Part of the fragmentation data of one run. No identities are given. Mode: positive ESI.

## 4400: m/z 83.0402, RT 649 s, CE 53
m/z	76.0494	68.6060	63.4728	50.2147
I(rel)	85.9	100.0	96.6	75.0

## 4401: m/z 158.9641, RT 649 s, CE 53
m/z	126.8147	114.0664	68.7266
I(rel)	62.4	100.0	58.1

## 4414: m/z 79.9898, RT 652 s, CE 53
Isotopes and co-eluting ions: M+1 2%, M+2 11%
m/z	73.9692	65.4825	57.4131	53.0749	53.0218	52.0187	51.2165
I(rel)	68.8	76.0	76.4	60.7	100.0	91.9	69.2

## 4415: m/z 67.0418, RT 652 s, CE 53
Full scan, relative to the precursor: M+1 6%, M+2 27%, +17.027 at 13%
m/z	63.6958	63.2801	63.1906	61.5456
I(rel)	98.2	99.0	100.0	99.1

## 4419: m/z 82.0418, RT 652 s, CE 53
m/z	70.9201	55.0374	55.0012
I(rel)	31.7	100.0	28.3

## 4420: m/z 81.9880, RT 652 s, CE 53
m/z	55.0375	55.0013	54.0342	53.9977
I(rel)	100.0	39.1	40.3	40.3

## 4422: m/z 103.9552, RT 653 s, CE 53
m/z	92.0012	60.0811	58.0655
I(rel)	28.7	100.0	47.2

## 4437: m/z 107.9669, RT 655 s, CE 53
m/z	71.6972	67.0422
I(rel)	85.6	100.0

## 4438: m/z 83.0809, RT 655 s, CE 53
m/z	68.9140	66.0270	66.0049	63.8846
I(rel)	86.1	100.0	92.0	89.0

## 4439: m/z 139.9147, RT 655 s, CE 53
m/z	102.8986	78.8777	78.0518	66.3743	53.7245	51.7956	51.2006
I(rel)	94.6	83.2	100.0	83.9	72.1	81.1	94.3

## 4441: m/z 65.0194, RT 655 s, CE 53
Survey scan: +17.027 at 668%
m/z	60.2359	51.1975
I(rel)	100.0	89.3

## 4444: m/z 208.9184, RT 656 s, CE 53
m/z	172.6447	121.4823	112.0340	101.7265	92.0024	84.6033	83.9965
I(rel)	94.7	78.5	75.6	88.7	100.0	79.0	74.4

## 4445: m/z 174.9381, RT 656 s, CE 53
m/z	154.1305	142.9196	92.0028	81.0748	50.9007
I(rel)	66.0	72.8	100.0	57.0	48.4

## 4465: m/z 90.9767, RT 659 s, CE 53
m/z	86.6931	83.6063	82.2001	73.2318	73.0842	65.4547	58.3493	52.3252
I(rel)	88.7	72.5	88.0	75.0	100.0	73.5	67.9	64.6

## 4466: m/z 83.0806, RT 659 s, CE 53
m/z	74.0964	71.0664	61.0319	56.0498
I(rel)	100.0	49.4	38.4	78.7

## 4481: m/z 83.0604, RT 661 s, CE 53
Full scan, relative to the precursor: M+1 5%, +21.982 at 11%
m/z	67.7244
I(rel)	100.0

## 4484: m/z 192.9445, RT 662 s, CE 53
m/z	138.5055	126.4417	114.2583	104.3223	102.5517	92.0014	84.9936	67.7351
I(rel)	77.5	87.7	83.4	85.5	85.6	100.0	75.7	79.9

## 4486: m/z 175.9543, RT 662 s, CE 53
m/z	164.3363	120.3106	86.0388	83.5382
I(rel)	98.9	100.0	82.7	88.7

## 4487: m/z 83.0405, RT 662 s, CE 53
m/z	63.5993	63.1857	60.8947	59.9892
I(rel)	100.0	85.8	93.3	91.9

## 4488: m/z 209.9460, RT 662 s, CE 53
m/z	186.5396	161.2139	149.5150	139.1245	92.0015	60.9077
I(rel)	63.6	64.2	71.4	59.2	100.0	56.1

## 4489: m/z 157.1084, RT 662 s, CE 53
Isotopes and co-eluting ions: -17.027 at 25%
m/z	157.1085	128.0820	92.0047	87.1229	87.1063	82.9401
I(rel)	100.0	56.7	40.9	41.8	35.4	34.4

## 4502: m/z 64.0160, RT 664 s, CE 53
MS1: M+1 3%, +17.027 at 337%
m/z	64.0183	59.3623	52.9961	52.8839
I(rel)	100.0	45.6	44.4	39.5

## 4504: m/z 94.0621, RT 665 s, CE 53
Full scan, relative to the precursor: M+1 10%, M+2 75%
m/z	79.0833	69.6741	63.5742	63.1280	56.7397	53.9271	53.0877	52.0186	50.7245
I(rel)	51.2	42.7	45.9	43.7	48.5	38.6	39.0	100.0	43.1

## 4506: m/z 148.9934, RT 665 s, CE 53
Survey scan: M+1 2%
m/z	97.5218	95.8719	54.0944
I(rel)	100.0	88.2	63.1

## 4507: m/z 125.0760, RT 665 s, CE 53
m/z	107.0656	83.0608	78.0672	60.0569
I(rel)	18.8	8.8	100.0	92.6

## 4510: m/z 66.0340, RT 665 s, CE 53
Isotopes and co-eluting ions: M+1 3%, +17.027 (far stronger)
m/z	66.0341	64.3890	64.0283	55.9412	55.6392	54.3291	53.1641	52.2386
I(rel)	100.0	2.7	2.7	2.7	2.5	2.5	2.4	2.6

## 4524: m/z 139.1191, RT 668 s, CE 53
m/z	114.4421	92.1104	74.0868	67.5816	57.0640
I(rel)	10.5	100.0	24.0	9.8	8.3

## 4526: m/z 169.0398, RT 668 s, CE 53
m/z	169.0413	123.0072	117.9560	62.9820
I(rel)	46.6	76.2	14.8	100.0

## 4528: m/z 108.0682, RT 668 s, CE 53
m/z	100.0456	92.0035	67.0293	59.0135
I(rel)	49.3	100.0	42.2	52.5

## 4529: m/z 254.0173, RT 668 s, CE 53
m/z	220.0302	169.0399	123.0071	92.0048	84.9101	62.9820	53.9621
I(rel)	12.3	100.0	30.3	23.9	10.6	29.2	7.8

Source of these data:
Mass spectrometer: Thermo Q Exactive Orbitrap
Run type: blank
Study: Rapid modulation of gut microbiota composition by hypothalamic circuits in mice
